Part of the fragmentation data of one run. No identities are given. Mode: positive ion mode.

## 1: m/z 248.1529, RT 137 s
| m/z | rel. int. |
|---|---|
| 248.1519 | 999 |
| 225.0902 | 960 |
| 155.1145 | 294 |
| 227.0891 | 162 |
| 230.2016 | 155 |
| 112.1153 | 152 |
| 119.0480 | 136 |
| 84.0820 | 129 |
| 112.1272 | 116 |
| 207.0748 | 116 |
| 226.0972 | 113 |
| 101.0718 | 107 |
| 229.2019 | 103 |
| 239.1051 | 103 |
| 137.0602 | 100 |
| 217.0400 | 100 |
| 226.1241 | 100 |
| 227.1422 | 97 |
| 227.9167 | 97 |
| 210.0681 | 94 |
| 120.0376 | 91 |
| 153.1224 | 91 |
| 167.0114 | 91 |
| 197.0226 | 91 |
| 215.0287 | 91 |
| 115.1031 | 87 |
| 123.0800 | 84 |
| 131.0388 | 81 |

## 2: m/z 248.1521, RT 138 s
| m/z | rel. int. |
|---|---|
| 225.0908 | 999 |
| 155.1172 | 254 |
| 248.1534 | 222 |
| 229.2024 | 191 |
| 120.0545 | 130 |
| 230.2033 | 110 |
| 203.2271 | 108 |
| 210.0683 | 98 |
| 215.0229 | 93 |
| 226.0946 | 93 |
| 112.1174 | 82 |
| 226.9945 | 77 |
| 130.1263 | 72 |
| 132.0536 | 58 |
| 170.0994 | 56 |
| 227.0616 | 56 |
| 197.0594 | 54 |
| 225.0386 | 52 |
| 227.1436 | 52 |
| 198.9579 | 51 |
| 212.1768 | 51 |
| 213.1425 | 51 |
| 197.0969 | 49 |
| 246.2614 | 49 |
| 217.0848 | 47 |
| 115.1044 | 45 |
| 153.1038 | 45 |
| 213.1816 | 45 |

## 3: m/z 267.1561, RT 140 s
| m/z | rel. int. |
|---|---|
| 267.1545 | 999 |
| 249.1183 | 260 |
| 191.1057 | 161 |
| 180.0043 | 114 |
| 95.0828 | 111 |
| 238.0761 | 99 |
| 247.0834 | 99 |
| 249.0628 | 99 |
| 168.9067 | 93 |
| 239.9372 | 93 |
| 117.0026 | 91 |
| 209.1176 | 91 |
| 223.0537 | 91 |
| 157.0666 | 88 |
| 159.0670 | 88 |
| 173.0951 | 88 |
| 100.0758 | 76 |
| 155.0603 | 73 |
| 169.0615 | 73 |
| 211.0742 | 73 |
| 105.0316 | 70 |
| 123.0832 | 67 |
| 215.0227 | 61 |
| 205.0085 | 58 |
| 195.0148 | 55 |
| 197.0074 | 53 |
| 265.1434 | 50 |
| 249.0221 | 47 |

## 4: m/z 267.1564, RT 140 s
| m/z | rel. int. |
|---|---|
| 267.1543 | 999 |
| 249.1315 | 115 |
| 181.0365 | 81 |
| 215.0146 | 77 |
| 251.1051 | 77 |
| 250.1010 | 74 |
| 113.0303 | 72 |
| 180.0179 | 67 |
| 182.0781 | 67 |
| 206.0274 | 67 |
| 239.0674 | 65 |
| 203.0738 | 63 |
| 167.0149 | 61 |
| 170.0750 | 61 |
| 183.0511 | 61 |
| 201.0575 | 61 |
| 205.0347 | 61 |
| 235.0338 | 61 |
| 214.0189 | 56 |
| 231.1356 | 56 |
| 258.0610 | 54 |
| 144.0800 | 52 |
| 146.9956 | 52 |
| 200.0620 | 52 |
| 232.1059 | 52 |
| 238.0259 | 52 |
| 244.9772 | 52 |
| 249.0871 | 52 |

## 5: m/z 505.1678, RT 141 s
| m/z | rel. int. |
|---|---|
| 505.1689 | 999 |
| 337.1018 | 367 |
| 365.1401 | 260 |
| 365.1123 | 238 |
| 281.1283 | 165 |
| 315.1174 | 159 |
| 163.0886 | 134 |
| 215.1420 | 131 |
| 181.0456 | 128 |
| 367.3083 | 125 |
| 347.0412 | 113 |
| 190.9622 | 110 |
| 334.1049 | 101 |
| 332.1298 | 98 |
| 346.1346 | 92 |
| 131.0454 | 89 |
| 285.0640 | 89 |
| 313.0494 | 89 |
| 149.0579 | 86 |
| 179.0682 | 86 |
| 338.1680 | 86 |
| 487.4388 | 86 |
| 487.3304 | 82 |
| 121.0621 | 79 |
| 127.0382 | 79 |
| 193.0976 | 76 |
| 237.1062 | 76 |
| 285.0347 | 76 |

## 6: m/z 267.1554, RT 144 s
| m/z | rel. int. |
|---|---|
| 267.1556 | 999 |
| 245.0706 | 103 |
| 177.0840 | 67 |
| 222.0629 | 59 |
| 209.1080 | 57 |
| 191.0858 | 55 |
| 152.0655 | 53 |
| 260.1137 | 53 |
| 145.0493 | 52 |
| 213.1233 | 52 |
| 239.0335 | 47 |
| 141.9772 | 45 |
| 133.0666 | 44 |
| 187.1062 | 44 |
| 147.0772 | 43 |
| 84.9595 | 41 |
| 209.0156 | 41 |
| 239.0767 | 41 |
| 250.1136 | 41 |
| 227.0666 | 39 |
| 240.0699 | 39 |
| 123.0860 | 37 |
| 170.1180 | 37 |
| 173.0020 | 37 |
| 189.0418 | 37 |
| 214.0682 | 37 |
| 105.0473 | 36 |
| 230.7404 | 36 |

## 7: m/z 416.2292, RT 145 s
| m/z | rel. int. |
|---|---|
| 216.1233 | 999 |
| 202.1086 | 342 |
| 123.1171 | 338 |
| 333.0197 | 169 |
| 359.2456 | 162 |
| 373.0926 | 158 |
| 133.0900 | 154 |
| 251.1214 | 154 |
| 255.0338 | 143 |
| 217.1317 | 140 |
| 159.0521 | 132 |
| 299.0587 | 132 |
| 397.2359 | 118 |
| 245.1472 | 110 |
| 364.9935 | 110 |
| 163.0733 | 107 |
| 249.1081 | 107 |
| 205.0213 | 103 |
| 245.1004 | 103 |
| 333.1411 | 99 |
| 102.0906 | 96 |
| 284.0746 | 96 |
| 297.0720 | 96 |
| 309.0282 | 96 |
| 379.1697 | 96 |
| 97.0272 | 92 |
| 149.0567 | 92 |
| 253.1198 | 92 |

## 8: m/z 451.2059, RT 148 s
| m/z | rel. int. |
|---|---|
| 167.0705 | 999 |
| 162.9790 | 756 |
| 449.2166 | 717 |
| 137.0599 | 679 |
| 147.0443 | 679 |
| 356.0197 | 628 |
| 299.1320 | 563 |
| 169.0665 | 525 |
| 259.0493 | 512 |
| 419.4721 | 512 |
| 385.0891 | 487 |
| 448.2561 | 487 |
| 135.0828 | 474 |
| 243.1060 | 461 |
| 406.8459 | 461 |
| 267.0131 | 436 |
| 276.2142 | 410 |
| 304.7967 | 410 |
| 306.0352 | 410 |
| 144.0782 | 397 |
| 148.0502 | 397 |
| 314.9811 | 397 |
| 325.1176 | 397 |
| 383.1118 | 397 |
| 292.1233 | 384 |
| 307.1039 | 384 |
| 261.0947 | 372 |
| 393.2048 | 372 |

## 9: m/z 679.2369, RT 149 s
| m/z | rel. int. |
|---|---|
| 365.1353 | 999 |
| 337.1027 | 562 |
| 366.1412 | 225 |
| 338.1086 | 113 |
| 366.0909 | 47 |
| 367.1368 | 47 |
| 333.0355 | 34 |
| 432.1575 | 32 |
| 537.1208 | 30 |
| 363.1931 | 27 |
| 588.2479 | 27 |
| 301.2164 | 26 |
| 435.0939 | 26 |
| 281.0767 | 25 |
| 337.7199 | 25 |
| 155.0718 | 23 |
| 231.0882 | 23 |
| 239.1269 | 23 |
| 365.0396 | 23 |
| 430.1189 | 23 |
| 499.0100 | 22 |
| 249.1041 | 22 |
| 365.0149 | 22 |
| 411.1226 | 21 |
| 124.0888 | 20 |
| 232.0937 | 20 |
| 366.3104 | 20 |
| 414.0963 | 20 |

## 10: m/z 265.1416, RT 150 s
| m/z | rel. int. |
|---|---|
| 265.1385 | 999 |
| 207.0983 | 712 |
| 208.0975 | 149 |
| 249.1034 | 147 |
| 160.9944 | 105 |
| 249.0846 | 102 |
| 215.0202 | 82 |
| 197.0523 | 69 |
| 220.0989 | 69 |
| 163.0292 | 65 |
| 250.0794 | 65 |
| 138.0952 | 62 |
| 263.3019 | 58 |
| 231.1216 | 56 |
| 109.0672 | 53 |
| 191.1001 | 53 |
| 263.0904 | 53 |
| 97.0270 | 51 |
| 185.1659 | 49 |
| 208.0602 | 49 |
| 234.9746 | 49 |
| 246.1874 | 49 |
| 155.1109 | 47 |
| 157.1021 | 47 |
| 247.0284 | 47 |
| 197.0124 | 45 |
| 193.0325 | 42 |
| 115.0703 | 40 |

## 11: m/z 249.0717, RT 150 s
| m/z | rel. int. |
|---|---|
| 249.0736 | 999 |
| 187.1262 | 97 |
| 215.0233 | 91 |
| 220.0552 | 91 |
| 230.1950 | 91 |
| 105.0330 | 85 |
| 105.0741 | 85 |
| 144.0516 | 85 |
| 213.1119 | 82 |
| 229.1012 | 82 |
| 157.0260 | 79 |
| 141.0695 | 73 |
| 174.0679 | 73 |
| 241.0390 | 73 |
| 111.0778 | 71 |
| 173.0178 | 71 |
| 197.0147 | 71 |
| 232.1469 | 71 |
| 198.0650 | 68 |
| 157.0510 | 62 |
| 171.0981 | 59 |
| 231.0929 | 59 |
| 130.0767 | 56 |
| 147.0987 | 56 |
| 121.0881 | 53 |
| 176.9670 | 50 |
| 228.1005 | 50 |

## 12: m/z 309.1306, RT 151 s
| m/z | rel. int. |
|---|---|
| 309.1282 | 999 |
| 234.0799 | 178 |
| 306.8543 | 88 |
| 177.0125 | 83 |
| 215.0889 | 83 |
| 102.8635 | 81 |
| 244.0908 | 81 |
| 278.1110 | 81 |
| 300.8261 | 81 |
| 135.0942 | 76 |
| 183.1412 | 74 |
| 254.0352 | 74 |
| 206.0671 | 71 |
| 245.1573 | 71 |
| 246.7378 | 71 |
| 154.0224 | 66 |
| 239.0141 | 66 |
| 307.1689 | 66 |
| 166.0949 | 64 |
| 187.0755 | 64 |
| 197.0119 | 64 |
| 151.0976 | 62 |
| 290.1154 | 62 |
| 249.1248 | 59 |
| 159.0672 | 57 |
| 210.1517 | 57 |
| 245.0923 | 57 |
| 271.0932 | 57 |

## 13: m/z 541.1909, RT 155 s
| m/z | rel. int. |
|---|---|
| 541.1862 | 999 |
| 498.4904 | 245 |
| 337.0981 | 148 |
| 507.5001 | 142 |
| 539.2517 | 89 |
| 151.0369 | 80 |
| 261.1031 | 76 |
| 293.2021 | 72 |
| 523.2750 | 72 |
| 339.1200 | 70 |
| 183.0538 | 61 |
| 217.0739 | 61 |
| 395.4844 | 61 |
| 167.0699 | 59 |
| 138.0357 | 56 |
| 181.0450 | 56 |
| 210.0768 | 56 |
| 422.1018 | 56 |
| 256.1404 | 54 |
| 295.0735 | 54 |
| 508.0013 | 53 |
| 377.9391 | 51 |
| 164.0764 | 48 |
| 311.0637 | 48 |
| 412.1100 | 48 |
| 479.2201 | 48 |
| 215.0617 | 46 |
| 255.1628 | 46 |

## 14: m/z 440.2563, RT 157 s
| m/z | rel. int. |
|---|---|
| 440.2553 | 999 |
| 206.1188 | 450 |
| 294.2196 | 387 |
| 277.1893 | 265 |
| 337.1075 | 156 |
| 295.2279 | 153 |
| 167.0674 | 140 |
| 192.1001 | 140 |
| 330.1624 | 131 |
| 245.0672 | 125 |
| 383.1391 | 122 |
| 421.1534 | 119 |
| 438.1701 | 115 |
| 233.0739 | 112 |
| 133.0740 | 106 |
| 147.0424 | 106 |
| 408.7224 | 106 |
| 107.0492 | 103 |
| 185.0897 | 97 |
| 266.0815 | 97 |
| 364.1405 | 97 |
| 401.0522 | 97 |
| 203.0924 | 91 |
| 320.0957 | 91 |
| 173.0616 | 87 |
| 297.1539 | 87 |
| 317.0477 | 87 |
| 395.0903 | 87 |

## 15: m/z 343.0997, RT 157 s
| m/z | rel. int. |
|---|---|
| 163.0750 | 999 |
| 105.0318 | 246 |
| 164.0774 | 137 |
| 181.0520 | 126 |
| 325.0891 | 52 |
| 235.0851 | 51 |
| 153.0544 | 48 |
| 204.0583 | 39 |
| 341.1283 | 39 |
| 341.1938 | 39 |
| 291.0346 | 37 |
| 323.1941 | 37 |
| 86.0930 | 30 |
| 152.0486 | 30 |
| 138.0312 | 27 |
| 187.0486 | 27 |
| 298.8611 | 26 |
| 123.1130 | 25 |
| 281.0752 | 24 |
| 123.0779 | 23 |
| 216.0101 | 23 |
| 248.0338 | 23 |
| 106.0362 | 22 |
| 139.0371 | 22 |
| 174.0146 | 22 |
| 262.1233 | 22 |
| 86.0322 | 22 |
| 241.1509 | 22 |

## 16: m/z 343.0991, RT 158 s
| m/z | rel. int. |
|---|---|
| 163.0746 | 999 |
| 105.0329 | 349 |
| 181.0489 | 262 |
| 164.0786 | 113 |
| 341.1992 | 46 |
| 137.0598 | 43 |
| 122.0618 | 41 |
| 249.0977 | 41 |
| 300.8966 | 40 |
| 312.0426 | 38 |
| 165.0735 | 37 |
| 168.0846 | 35 |
| 308.1035 | 34 |
| 298.1063 | 32 |
| 192.8874 | 30 |
| 267.1580 | 30 |
| 338.1293 | 30 |
| 177.0532 | 29 |
| 171.0660 | 28 |
| 125.0765 | 27 |
| 205.0902 | 26 |
| 243.0982 | 26 |
| 274.0709 | 26 |
| 291.0154 | 26 |
| 155.0627 | 25 |
| 261.1029 | 25 |
| 269.2227 | 25 |
| 162.1925 | 24 |

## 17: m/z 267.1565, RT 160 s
| m/z | rel. int. |
|---|---|
| 267.1554 | 999 |
| 129.0769 | 74 |
| 256.9552 | 66 |
| 156.9614 | 64 |
| 249.1152 | 64 |
| 141.0910 | 61 |
| 191.1067 | 57 |
| 259.1296 | 55 |
| 160.1241 | 53 |
| 123.0901 | 50 |
| 181.0354 | 50 |
| 124.9954 | 47 |
| 170.0707 | 44 |
| 171.9885 | 44 |
| 234.1305 | 44 |
| 223.0368 | 42 |
| 249.1445 | 42 |
| 244.1168 | 41 |
| 161.0168 | 39 |
| 114.0670 | 36 |
| 130.0583 | 36 |
| 177.1095 | 36 |
| 198.0050 | 36 |
| 220.9255 | 36 |
| 147.0795 | 35 |
| 250.0426 | 35 |
| 251.1270 | 35 |
| 265.0060 | 33 |

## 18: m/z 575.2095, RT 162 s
| m/z | rel. int. |
|---|---|
| 575.2130 | 999 |
| 365.1338 | 152 |
| 337.1049 | 125 |
| 249.1121 | 104 |
| 506.1742 | 55 |
| 366.1385 | 41 |
| 267.1327 | 30 |
| 285.1254 | 28 |
| 265.1376 | 27 |
| 268.1336 | 27 |
| 495.1507 | 24 |
| 153.0087 | 24 |
| 261.0952 | 23 |
| 427.0479 | 23 |
| 467.1295 | 23 |
| 476.2396 | 22 |
| 258.1087 | 22 |
| 292.2869 | 22 |
| 559.6290 | 22 |
| 174.1019 | 21 |
| 161.0563 | 20 |
| 291.1147 | 20 |
| 531.1262 | 20 |
| 557.3713 | 20 |
| 197.0038 | 20 |
| 245.0828 | 20 |
| 251.1238 | 20 |
| 279.0764 | 20 |

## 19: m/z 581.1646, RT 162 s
| m/z | rel. int. |
|---|---|
| 337.1068 | 999 |
| 267.1548 | 321 |
| 249.1124 | 269 |
| 265.1380 | 195 |
| 338.1023 | 163 |
| 579.2079 | 137 |
| 265.1077 | 110 |
| 269.1739 | 110 |
| 429.1230 | 97 |
| 417.1544 | 93 |
| 300.0545 | 89 |
| 266.1428 | 87 |
| 268.1606 | 87 |
| 289.0747 | 87 |
| 455.1266 | 87 |
| 233.0805 | 79 |
| 325.1978 | 79 |
| 464.0356 | 74 |
| 148.0493 | 72 |
| 205.0482 | 72 |
| 397.0039 | 72 |
| 404.1099 | 72 |
| 127.0373 | 70 |
| 337.1544 | 68 |
| 405.0574 | 66 |
| 534.7294 | 66 |
| 453.6559 | 64 |
| 527.0634 | 64 |

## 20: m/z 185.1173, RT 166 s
| m/z | rel. int. |
|---|---|
| 185.1139 | 999 |
| 161.9667 | 141 |
| 139.1118 | 135 |
| 163.1214 | 89 |
| 183.0519 | 89 |
| 116.0356 | 82 |
| 167.1014 | 79 |
| 81.0706 | 76 |
| 150.0612 | 76 |
| 156.9630 | 66 |
| 131.0837 | 59 |

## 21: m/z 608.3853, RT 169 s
| m/z | rel. int. |
|---|---|
| 608.3886 | 999 |
| 267.1552 | 642 |
| 591.3613 | 587 |
| 89.0609 | 472 |
| 133.0852 | 400 |
| 592.3583 | 250 |
| 365.1389 | 221 |
| 177.1154 | 215 |
| 293.1376 | 169 |
| 337.1040 | 122 |
| 295.1490 | 107 |
| 365.0984 | 96 |
| 221.1412 | 86 |
| 87.0443 | 64 |
| 145.0575 | 57 |
| 265.1366 | 55 |
| 399.1947 | 52 |
| 215.0246 | 50 |
| 294.1423 | 47 |
| 397.1078 | 46 |
| 606.1951 | 46 |
| 90.0644 | 45 |
| 474.6599 | 45 |
| 134.0826 | 44 |
| 181.0453 | 44 |
| 265.1776 | 44 |
| 317.0321 | 42 |
| 434.1568 | 42 |

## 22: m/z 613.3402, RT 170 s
| m/z | rel. int. |
|---|---|
| 613.3437 | 999 |
| 267.1549 | 193 |
| 268.1576 | 125 |
| 269.1660 | 49 |
| 365.1355 | 45 |
| 337.1013 | 34 |
| 181.0489 | 29 |
| 611.3987 | 28 |
| 420.1598 | 24 |
| 593.3629 | 23 |
| 89.0623 | 23 |
| 133.0851 | 23 |
| 179.0729 | 22 |
| 486.1203 | 22 |
| 211.1464 | 21 |
| 366.1339 | 21 |
| 370.1671 | 20 |
| 176.0428 | 19 |
| 323.0936 | 19 |
| 465.1215 | 19 |
| 81.0344 | 18 |
| 272.9554 | 18 |
| 494.3096 | 18 |
| 107.0715 | 18 |
| 611.3021 | 18 |
| 135.0779 | 17 |
| 195.1001 | 17 |
| 255.0730 | 17 |

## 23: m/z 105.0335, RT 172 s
| m/z | rel. int. |
|---|---|
| 105.0352 | 999 |
| 95.0485 | 124 |
| 99.0046 | 67 |
| 77.0386 | 55 |
| 103.0518 | 50 |

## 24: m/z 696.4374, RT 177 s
| m/z | rel. int. |
|---|---|
| 696.4423 | 999 |
| 549.1622 | 579 |
| 133.0857 | 277 |
| 679.4179 | 243 |
| 680.4174 | 177 |
| 89.0608 | 175 |
| 550.1603 | 155 |
| 245.0715 | 115 |
| 431.1301 | 103 |
| 178.1189 | 87 |
| 263.0832 | 87 |
| 177.1085 | 85 |
| 221.1374 | 79 |
| 380.1223 | 65 |
| 380.2097 | 65 |
| 105.0691 | 63 |
| 353.2209 | 57 |
| 124.0790 | 55 |
| 415.1570 | 55 |
| 583.1464 | 55 |
| 513.1507 | 54 |
| 520.1970 | 52 |
| 85.0273 | 49 |
| 246.0730 | 49 |
| 324.1812 | 49 |
| 540.0752 | 49 |
| 681.4297 | 49 |
| 90.0648 | 47 |

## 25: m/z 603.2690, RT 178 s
| m/z | rel. int. |
|---|---|
| 415.1635 | 999 |
| 263.0800 | 502 |
| 245.0692 | 392 |
| 416.1672 | 275 |
| 227.0592 | 181 |
| 246.0738 | 48 |
| 209.0491 | 43 |
| 264.0828 | 42 |
| 415.1046 | 39 |
| 433.1761 | 36 |
| 417.1624 | 34 |
| 281.0903 | 23 |

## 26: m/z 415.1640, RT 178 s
| m/z | rel. int. |
|---|---|
| 415.1617 | 999 |
| 263.0803 | 827 |
| 245.0715 | 700 |
| 227.0574 | 363 |
| 209.0487 | 124 |
| 264.0832 | 105 |
| 171.0355 | 58 |
| 149.0556 | 57 |
| 246.0753 | 57 |
| 189.0398 | 53 |
| 155.0360 | 51 |
| 201.0423 | 51 |
| 205.0834 | 51 |
| 173.0472 | 48 |
| 265.0862 | 47 |
| 413.2198 | 47 |
| 263.0371 | 42 |
| 123.1196 | 40 |
| 191.0763 | 38 |
| 215.0606 | 38 |
| 183.0314 | 37 |
| 228.0610 | 37 |
| 340.1058 | 37 |
| 205.0573 | 36 |
| 333.0952 | 34 |
| 326.8899 | 32 |
| 287.0433 | 31 |
| 199.0364 | 30 |

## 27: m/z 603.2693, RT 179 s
| m/z | rel. int. |
|---|---|
| 415.1612 | 999 |
| 245.0723 | 560 |
| 263.0822 | 560 |
| 181.0485 | 246 |
| 227.0593 | 246 |
| 416.1662 | 220 |
| 265.1415 | 190 |
| 261.1044 | 174 |
| 337.1033 | 169 |
| 365.1399 | 155 |
| 601.2292 | 155 |
| 209.0208 | 153 |
| 246.0679 | 153 |
| 441.1428 | 126 |
| 508.7210 | 126 |
| 437.1602 | 115 |
| 232.0655 | 112 |
| 228.0545 | 110 |
| 433.1833 | 102 |
| 332.1126 | 99 |
| 569.2063 | 99 |
| 251.0856 | 96 |
| 395.2073 | 96 |
| 360.0668 | 91 |
| 177.1145 | 88 |
| 291.1341 | 88 |
| 324.0979 | 88 |
| 476.2126 | 88 |

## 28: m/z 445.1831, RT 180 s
| m/z | rel. int. |
|---|---|
| 445.1831 | 999 |
| 233.0645 | 127 |
| 443.1395 | 103 |
| 136.0723 | 78 |
| 229.0878 | 62 |
| 149.0611 | 59 |
| 238.1217 | 57 |
| 319.0747 | 57 |
| 306.0988 | 54 |
| 320.0519 | 54 |
| 337.1094 | 54 |
| 430.2989 | 54 |
| 86.0977 | 50 |
| 210.0781 | 50 |
| 263.0698 | 50 |
| 263.1266 | 50 |
| 282.1089 | 50 |
| 317.1403 | 50 |
| 401.0810 | 50 |
| 443.0699 | 50 |
| 133.0865 | 48 |
| 231.0173 | 48 |
| 267.0631 | 48 |
| 112.0472 | 46 |
| 162.0480 | 46 |
| 363.1002 | 45 |
| 173.0191 | 43 |
| 199.0766 | 43 |

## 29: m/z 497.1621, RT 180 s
| m/z | rel. int. |
|---|---|
| 497.1621 | 999 |
| 107.0488 | 162 |
| 151.0388 | 123 |
| 133.0681 | 102 |
| 281.1508 | 102 |
| 437.1502 | 94 |
| 337.1020 | 74 |
| 296.1440 | 66 |
| 317.1685 | 66 |
| 357.1136 | 65 |
| 171.0551 | 60 |
| 495.2585 | 58 |
| 341.1297 | 57 |
| 355.1082 | 54 |
| 79.0581 | 50 |
| 299.1616 | 50 |
| 263.0809 | 48 |
| 494.2495 | 46 |
| 96.0822 | 45 |
| 177.0104 | 44 |
| 282.1568 | 44 |
| 147.0859 | 42 |
| 258.1836 | 42 |
| 287.0136 | 41 |
| 338.1227 | 40 |
| 405.6543 | 40 |
| 165.0549 | 38 |
| 169.0408 | 38 |

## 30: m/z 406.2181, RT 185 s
| m/z | rel. int. |
|---|---|
| 406.2141 | 999 |
| 210.1149 | 229 |
| 133.0874 | 226 |
| 149.0575 | 203 |
| 233.0739 | 168 |
| 105.0317 | 145 |
| 274.0648 | 145 |
| 89.0587 | 139 |
| 379.8477 | 135 |
| 321.0734 | 129 |
| 305.9393 | 110 |
| 171.0926 | 106 |
| 262.1356 | 106 |
| 341.2519 | 106 |
| 267.0899 | 103 |
| 136.0261 | 100 |
| 173.0554 | 100 |
| 237.0227 | 100 |
| 395.2343 | 100 |
| 254.1402 | 97 |
| 343.1324 | 97 |
| 125.0623 | 93 |
| 169.1067 | 93 |
| 254.1004 | 93 |
| 196.0419 | 90 |
| 199.1123 | 90 |
| 255.1127 | 90 |
| 144.0816 | 87 |

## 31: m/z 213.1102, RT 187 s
| m/z | rel. int. |
|---|---|
| 213.1091 | 999 |
| 150.0643 | 826 |
| 105.0328 | 258 |
| 149.0582 | 195 |
| 149.0417 | 147 |
| 106.0351 | 113 |
| 151.0604 | 99 |
| 155.9785 | 70 |
| 132.0439 | 66 |
| 188.9473 | 66 |
| 208.0532 | 62 |
| 143.9950 | 56 |
| 177.0779 | 56 |
| 149.9395 | 54 |
| 183.0508 | 50 |
| 199.0668 | 44 |
| 143.9761 | 42 |
| 197.0054 | 36 |
| 134.0636 | 34 |
| 181.0429 | 32 |

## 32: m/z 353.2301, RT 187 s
| m/z | rel. int. |
|---|---|
| 353.2309 | 999 |
| 351.1855 | 238 |
| 351.2129 | 158 |
| 335.2223 | 122 |
| 207.1244 | 106 |
| 249.0546 | 106 |
| 265.0914 | 96 |
| 291.1452 | 96 |
| 131.0900 | 93 |
| 195.0108 | 72 |
| 238.9726 | 70 |
| 333.0668 | 70 |
| 153.0842 | 67 |
| 295.0365 | 67 |
| 196.8836 | 65 |
| 273.0739 | 62 |
| 282.0306 | 62 |
| 152.0433 | 60 |
| 154.9417 | 57 |
| 178.9781 | 57 |
| 181.0286 | 57 |
| 272.9418 | 57 |
| 275.0598 | 57 |
| 164.9824 | 54 |
| 202.0709 | 54 |
| 229.9395 | 54 |
| 235.0867 | 54 |
| 285.0628 | 54 |

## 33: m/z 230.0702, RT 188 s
| m/z | rel. int. |
|---|---|
| 230.0702 | 999 |
| 105.0333 | 487 |
| 215.0216 | 280 |
| 197.0125 | 199 |
| 149.0602 | 187 |
| 150.0625 | 154 |
| 179.0006 | 103 |
| 225.0627 | 74 |
| 207.0525 | 72 |
| 106.0372 | 69 |
| 160.9922 | 69 |
| 181.0382 | 50 |
| 212.0978 | 37 |
| 163.0295 | 37 |
| 77.0397 | 26 |
| 216.0243 | 20 |
| 95.0483 | 19 |
| 145.0158 | 14 |
| 199.0152 | 10 |
| 208.0537 | 10 |
| 151.0617 | 10 |

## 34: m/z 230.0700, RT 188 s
| m/z | rel. int. |
|---|---|
| 230.0695 | 999 |
| 105.0335 | 562 |
| 215.0220 | 295 |
| 197.0120 | 249 |
| 149.0585 | 206 |
| 150.0624 | 147 |
| 179.0002 | 104 |
| 181.0382 | 87 |
| 163.0273 | 66 |
| 207.0550 | 61 |
| 225.0646 | 59 |
| 160.9918 | 56 |
| 106.0364 | 55 |
| 198.0135 | 37 |
| 77.0383 | 32 |
| 212.1001 | 32 |
| 119.0012 | 31 |
| 145.0191 | 26 |
| 216.0254 | 21 |
| 151.0664 | 19 |
| 180.0073 | 17 |
| 100.9904 | 16 |
| 217.0262 | 13 |
| 226.0651 | 13 |
| 95.0483 | 12 |

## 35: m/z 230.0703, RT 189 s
| m/z | rel. int. |
|---|---|
| 230.0706 | 999 |
| 105.0338 | 601 |
| 215.0236 | 310 |
| 197.0130 | 185 |
| 149.0610 | 138 |
| 179.0005 | 128 |
| 150.0626 | 122 |
| 163.0281 | 71 |
| 160.9902 | 66 |
| 181.0386 | 59 |
| 207.0546 | 55 |
| 106.0370 | 53 |
| 225.0652 | 47 |
| 212.0995 | 41 |
| 216.0271 | 41 |
| 95.0516 | 24 |
| 198.0154 | 21 |
| 145.0175 | 20 |
| 77.0378 | 13 |

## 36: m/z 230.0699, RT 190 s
| m/z | rel. int. |
|---|---|
| 230.0704 | 999 |
| 105.0333 | 611 |
| 215.0229 | 360 |
| 197.0119 | 244 |
| 149.0587 | 198 |
| 150.0623 | 150 |
| 207.0544 | 103 |
| 179.0009 | 96 |
| 225.0649 | 55 |
| 163.0262 | 53 |
| 160.9902 | 39 |
| 181.0338 | 38 |
| 106.0346 | 32 |
| 211.1000 | 30 |
| 216.0299 | 30 |
| 95.0506 | 25 |
| 77.0380 | 24 |
| 212.1040 | 19 |
| 145.0092 | 19 |
| 135.1190 | 17 |
| 226.0759 | 17 |
| 198.0144 | 16 |
| 199.0486 | 15 |
| 221.0636 | 13 |

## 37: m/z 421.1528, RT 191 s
| m/z | rel. int. |
|---|---|
| 149.0592 | 999 |
| 211.0972 | 636 |
| 421.1531 | 390 |
| 247.0853 | 297 |
| 150.0627 | 156 |
| 105.0320 | 154 |
| 211.0626 | 110 |
| 229.0772 | 97 |
| 212.0998 | 97 |
| 231.0765 | 54 |
| 233.0773 | 45 |
| 160.9901 | 32 |
| 167.0772 | 32 |
| 199.0066 | 29 |
| 191.0742 | 28 |
| 292.1244 | 28 |
| 198.1142 | 27 |
| 217.0699 | 27 |
| 222.0983 | 27 |
| 419.1933 | 27 |
| 107.0877 | 25 |
| 300.1685 | 25 |
| 276.0621 | 23 |
| 282.0885 | 23 |
| 297.0837 | 23 |
| 213.1096 | 23 |
| 216.0961 | 23 |
| 287.1823 | 23 |

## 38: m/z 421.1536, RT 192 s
| m/z | rel. int. |
|---|---|
| 149.0593 | 999 |
| 421.1528 | 826 |
| 211.0960 | 530 |
| 247.0870 | 487 |
| 229.0740 | 381 |
| 150.0639 | 330 |
| 105.0322 | 207 |
| 233.0780 | 110 |
| 211.0682 | 102 |
| 212.0943 | 84 |
| 248.0941 | 73 |
| 183.0689 | 63 |
| 217.0747 | 59 |
| 221.0340 | 58 |
| 285.0614 | 58 |
| 180.9890 | 55 |
| 249.1098 | 55 |
| 419.2048 | 55 |
| 208.9966 | 52 |
| 193.0787 | 50 |
| 230.0675 | 50 |
| 267.0685 | 47 |
| 83.0841 | 46 |
| 202.0629 | 46 |
| 325.2478 | 46 |
| 158.0723 | 44 |
| 160.0807 | 44 |
| 173.0443 | 44 |

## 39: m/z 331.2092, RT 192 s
| m/z | rel. int. |
|---|---|
| 149.0595 | 999 |
| 331.2086 | 728 |
| 105.0347 | 112 |
| 230.0686 | 94 |
| 150.0586 | 60 |
| 109.1014 | 53 |
| 179.0043 | 51 |
| 329.1907 | 46 |
| 144.1019 | 42 |
| 285.0652 | 35 |
| 124.0765 | 32 |
| 127.1154 | 31 |
| 255.1113 | 30 |
| 315.1355 | 29 |
| 228.0712 | 26 |
| 233.0845 | 26 |
| 269.0869 | 26 |
| 273.1685 | 26 |
| 282.0555 | 26 |
| 173.0955 | 25 |
| 250.0534 | 25 |
| 261.1899 | 25 |
| 131.0854 | 24 |
| 134.1112 | 24 |
| 215.0208 | 24 |
| 197.0136 | 23 |
| 321.1458 | 23 |
| 286.0566 | 22 |

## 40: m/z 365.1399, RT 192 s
| m/z | rel. int. |
|---|---|
| 365.1361 | 999 |
| 230.0769 | 89 |
| 105.0316 | 51 |
| 363.1352 | 46 |
| 260.0776 | 36 |
| 363.1704 | 34 |
| 126.0906 | 30 |
| 348.1809 | 30 |
| 165.0787 | 29 |
| 223.0149 | 29 |
| 235.1710 | 29 |
| 267.0309 | 29 |
| 282.0890 | 29 |
| 238.0872 | 28 |
| 278.0770 | 28 |
| 160.9904 | 26 |
| 355.1707 | 26 |
| 215.0202 | 25 |
| 257.1606 | 25 |
| 293.1218 | 23 |
| 162.0868 | 22 |
| 259.0979 | 22 |
| 131.1054 | 22 |
| 191.0391 | 22 |
| 244.1120 | 22 |
| 253.1038 | 22 |
| 148.1022 | 21 |
| 349.2025 | 21 |

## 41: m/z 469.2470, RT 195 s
| m/z | rel. int. |
|---|---|
| 344.1751 | 999 |
| 285.1594 | 388 |
| 211.1200 | 254 |
| 343.1641 | 240 |
| 133.0847 | 121 |
| 149.0629 | 108 |
| 233.0739 | 108 |
| 156.0731 | 97 |
| 286.1664 | 94 |
| 188.0988 | 86 |
| 173.0711 | 81 |
| 212.1321 | 79 |
| 346.1759 | 78 |
| 155.1012 | 75 |
| 438.0925 | 75 |
| 344.0794 | 71 |
| 271.1373 | 67 |
| 284.1563 | 67 |
| 177.1032 | 65 |
| 345.1773 | 65 |
| 374.2403 | 64 |
| 261.1072 | 62 |
| 461.7694 | 62 |
| 225.1376 | 59 |
| 283.1362 | 59 |
| 467.1985 | 59 |
| 199.1032 | 54 |
| 339.1266 | 54 |

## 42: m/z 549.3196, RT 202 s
| m/z | rel. int. |
|---|---|
| 337.1046 | 999 |
| 338.1056 | 199 |
| 233.0764 | 175 |
| 133.0882 | 102 |
| 89.0604 | 99 |
| 177.1099 | 99 |
| 254.1399 | 54 |
| 232.1302 | 49 |
| 210.1177 | 41 |
| 166.0916 | 41 |
| 549.3199 | 37 |
| 234.0814 | 29 |
| 144.0775 | 27 |
| 221.1378 | 27 |
| 337.0243 | 24 |
| 131.0695 | 23 |
| 205.0804 | 23 |
| 87.0423 | 23 |
| 339.0556 | 23 |
| 276.1621 | 22 |
| 481.3212 | 21 |

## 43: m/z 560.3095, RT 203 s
| m/z | rel. int. |
|---|---|
| 560.3127 | 999 |
| 89.0596 | 160 |
| 177.1151 | 146 |
| 338.1104 | 107 |
| 557.8261 | 95 |
| 232.1357 | 90 |
| 558.3309 | 90 |
| 349.1862 | 79 |
| 528.9835 | 79 |
| 549.8270 | 79 |
| 133.0806 | 73 |
| 337.0935 | 72 |
| 557.3134 | 72 |
| 550.3701 | 67 |
| 90.0669 | 65 |
| 253.9286 | 65 |
| 128.9803 | 59 |
| 166.0905 | 59 |
| 232.0609 | 54 |
| 387.7570 | 54 |
| 539.0903 | 54 |
| 253.1335 | 53 |
| 350.4031 | 53 |
| 377.4476 | 51 |
| 471.3552 | 51 |
| 157.9969 | 50 |
| 254.1122 | 50 |
| 326.0413 | 50 |

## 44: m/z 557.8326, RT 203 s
| m/z | rel. int. |
|---|---|
| 221.1383 | 999 |
| 557.8395 | 798 |
| 177.1154 | 672 |
| 233.0749 | 646 |
| 259.0853 | 579 |
| 102.0651 | 571 |
| 555.1940 | 546 |
| 549.3083 | 504 |
| 210.1218 | 470 |
| 133.0859 | 437 |
| 549.8183 | 411 |
| 143.1094 | 395 |
| 448.2238 | 369 |
| 243.1527 | 353 |
| 273.0739 | 344 |
| 395.1852 | 336 |
| 135.0841 | 327 |
| 337.1020 | 327 |
| 203.1407 | 319 |
| 482.1839 | 319 |
| 439.2595 | 311 |
| 552.9086 | 311 |
| 547.8477 | 302 |
| 227.0500 | 285 |
| 409.1029 | 285 |
| 272.0444 | 277 |
| 87.0418 | 269 |
| 247.0248 | 269 |

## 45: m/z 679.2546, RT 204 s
| m/z | rel. int. |
|---|---|
| 365.1358 | 999 |
| 337.1050 | 603 |
| 366.1397 | 331 |
| 338.1073 | 147 |
| 367.1405 | 62 |
| 336.1850 | 56 |
| 243.0938 | 55 |
| 337.0540 | 49 |
| 338.3266 | 45 |
| 271.1405 | 41 |
| 575.5817 | 41 |
| 181.0845 | 36 |
| 461.0745 | 36 |
| 535.7204 | 36 |
| 307.1578 | 35 |
| 361.0207 | 35 |
| 365.1962 | 35 |
| 231.0602 | 34 |
| 335.1894 | 34 |
| 463.5482 | 34 |
| 574.1391 | 34 |
| 264.9886 | 33 |
| 344.0531 | 33 |
| 154.9835 | 32 |
| 236.1261 | 32 |
| 341.1909 | 32 |
| 517.1754 | 32 |
| 549.0767 | 32 |

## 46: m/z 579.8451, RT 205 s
| m/z | rel. int. |
|---|---|
| 337.1048 | 999 |
| 579.8536 | 906 |
| 133.0865 | 899 |
| 89.0612 | 813 |
| 571.8284 | 699 |
| 153.0527 | 599 |
| 338.0988 | 453 |
| 571.3383 | 426 |
| 339.1209 | 406 |
| 87.0450 | 366 |
| 267.1534 | 333 |
| 569.8539 | 326 |
| 221.1293 | 313 |
| 299.0771 | 313 |
| 265.1114 | 280 |
| 240.1675 | 273 |
| 318.0713 | 273 |
| 357.1618 | 273 |
| 568.8551 | 273 |
| 255.9920 | 260 |
| 356.1077 | 260 |
| 268.1580 | 253 |
| 351.9304 | 253 |
| 161.1171 | 246 |
| 340.1341 | 246 |
| 577.3268 | 246 |
| 225.1153 | 240 |
| 232.0385 | 240 |

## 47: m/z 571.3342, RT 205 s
| m/z | rel. int. |
|---|---|
| 365.1343 | 999 |
| 89.0602 | 622 |
| 254.1379 | 242 |
| 133.0871 | 194 |
| 210.1152 | 191 |
| 166.0836 | 155 |
| 265.1664 | 147 |
| 184.0725 | 135 |
| 526.1920 | 135 |
| 436.1658 | 132 |
| 571.3265 | 132 |
| 243.0889 | 126 |
| 328.0805 | 120 |
| 424.1104 | 120 |
| 283.1758 | 117 |
| 524.2021 | 114 |
| 134.0935 | 111 |
| 135.0950 | 111 |
| 472.2820 | 111 |
| 409.1313 | 108 |
| 407.0609 | 105 |
| 434.6597 | 105 |
| 176.0759 | 102 |
| 337.0994 | 102 |
| 525.0886 | 102 |
| 144.0765 | 99 |
| 203.1508 | 99 |
| 216.0226 | 99 |

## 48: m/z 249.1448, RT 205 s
| m/z | rel. int. |
|---|---|
| 249.1446 | 999 |
| 76.9735 | 129 |
| 247.0780 | 82 |
| 181.0155 | 70 |
| 129.0610 | 61 |
| 145.0177 | 61 |
| 212.0879 | 61 |
| 163.0717 | 59 |
| 233.0328 | 59 |
| 106.0361 | 57 |
| 163.0282 | 53 |
| 188.0793 | 51 |
| 205.1005 | 51 |
| 211.1074 | 51 |
| 236.1031 | 49 |
| 203.1388 | 46 |
| 109.0553 | 44 |
| 101.0611 | 42 |
| 133.1028 | 40 |
| 191.1056 | 40 |
| 202.9780 | 38 |
| 231.0552 | 30 |

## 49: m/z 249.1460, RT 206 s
| m/z | rel. int. |
|---|---|
| 249.1471 | 999 |
| 215.0270 | 108 |
| 219.0829 | 91 |
| 179.0005 | 86 |
| 176.0626 | 78 |
| 207.1050 | 69 |
| 172.0757 | 61 |
| 97.0648 | 52 |
| 110.0579 | 47 |
| 225.0640 | 47 |
| 99.0409 | 41 |
| 191.1064 | 41 |
| 80.9372 | 39 |
| 173.0446 | 39 |
| 242.0452 | 37 |
| 109.0986 | 35 |
| 146.1056 | 35 |
| 160.9851 | 35 |
| 218.0083 | 35 |
| 229.0762 | 35 |
| 189.0872 | 33 |
| 239.0833 | 33 |
| 149.0033 | 32 |
| 171.1179 | 32 |
| 182.0981 | 30 |

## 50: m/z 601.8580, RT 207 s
| m/z | rel. int. |
|---|---|
| 133.0856 | 999 |
| 601.8553 | 911 |
| 289.1049 | 714 |
| 407.0627 | 416 |
| 365.1398 | 390 |
| 594.3603 | 372 |
| 593.8484 | 350 |
| 177.1162 | 342 |
| 337.1027 | 315 |
| 590.8593 | 228 |
| 593.3450 | 202 |
| 342.2009 | 197 |
| 409.0537 | 197 |
| 419.2207 | 197 |
| 89.0589 | 193 |
| 296.1409 | 193 |
| 301.1295 | 188 |
| 592.7490 | 184 |
| 599.3939 | 180 |
| 452.1472 | 171 |
| 321.1931 | 166 |
| 166.0217 | 162 |
| 215.0271 | 149 |
| 215.1071 | 149 |
| 332.1302 | 149 |
| 421.6721 | 149 |
| 476.1432 | 149 |
| 309.1885 | 145 |

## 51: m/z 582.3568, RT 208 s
| m/z | rel. int. |
|---|---|
| 133.0854 | 999 |
| 337.1014 | 766 |
| 177.1117 | 358 |
| 579.3068 | 274 |
| 155.1035 | 163 |
| 371.1474 | 163 |
| 309.1880 | 156 |
| 372.0896 | 156 |
| 267.1610 | 150 |
| 417.2232 | 134 |
| 475.1424 | 131 |
| 177.0581 | 128 |
| 328.6646 | 118 |
| 413.1916 | 118 |
| 102.0687 | 115 |
| 193.0874 | 115 |
| 89.0582 | 112 |
| 579.3804 | 112 |
| 330.1596 | 109 |
| 571.3278 | 109 |
| 332.1028 | 105 |
| 425.7445 | 105 |
| 265.1716 | 102 |
| 498.4674 | 99 |
| 580.4054 | 99 |
| 146.1064 | 96 |
| 336.9494 | 96 |
| 455.1379 | 96 |

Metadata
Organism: Homo sapiens
Mass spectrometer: maXis
Material: feces
Title: Danone fermentation study
Accession: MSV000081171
